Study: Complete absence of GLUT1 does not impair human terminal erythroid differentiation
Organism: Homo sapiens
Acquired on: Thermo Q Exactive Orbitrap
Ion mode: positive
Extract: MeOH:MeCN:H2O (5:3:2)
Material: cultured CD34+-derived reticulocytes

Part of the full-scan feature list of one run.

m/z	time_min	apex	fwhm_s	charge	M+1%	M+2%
110.9410	4.05	9.9e4	18	-	-	-
94.9463	4.05	5.9e4	2	-	-	-
94.5462	4.05	5.6e4	6	-	-	-
132.0036	4.05	5.4e4	10	-	-	-
158.9722	4.05	5.2e4	9	-	-	-
267.9009	4.05	4.3e4	2	-	-	-
131.0220	4.05	3.8e4	2	-	-	-
251.9286	4.05	8.8e4	13	-	-	-
83.9305	4.05	7.8e4	19	-	-	-
366.7978	4.05	5.2e4	2	-	-	-
254.8438	4.05	4.8e4	2	-	-	-
66.9972	4.05	3.8e4	4	-	-	-
126.9644	4.06	1.1e5	14	-	-	-
84.9383	4.06	6.9e4	7	-	-	-
217.9491	4.06	6.4e4	8	-	-	-
149.9665	4.06	5.5e4	4	-	-	-
215.4596	4.06	5.6e4	5	-	-	-
74.0343	4.06	5.0e4	4	-	-	-
101.0119	4.07	8.2e4	2	-	-	-
127.4573	4.07	4.6e4	7	-	-	-
152.9724	4.07	4.1e4	6	-	-	-
109.5244	4.07	2.3e5	3	-	-	-
133.9746	4.07	1.4e5	2	-	-	-
95.0444	4.07	4.3e4	6	-	-	-
172.9772	4.08	9.8e4	32	-	-	-
85.9462	4.08	9.1e4	16	-	-	-
140.0817	4.08	2.8e5	1	-	-	-
224.9882	4.08	4.5e4	3	-	-	-
132.5311	4.08	4.1e4	5	-	-	-
161.4826	4.08	3.9e4	8	-	-	-
147.9449	4.08	3.6e4	10	-	-	-
138.9643	4.08	3.0e4	8	-	-	-
122.9642	4.09	2.1e5	2	-	-	-
136.4625	4.09	5.6e4	10	-	-	-
116.9763	4.09	4.2e4	3	-	-	-
193.4328	4.09	4.1e4	3	-	-	-
372.1012	4.09	4.0e4	2	-	-	-
276.8964	4.10	1.4e5	20	-	-	-
92.0067	4.10	1.3e5	3	-	-	-
135.9275	4.10	4.8e4	8	-	-	-
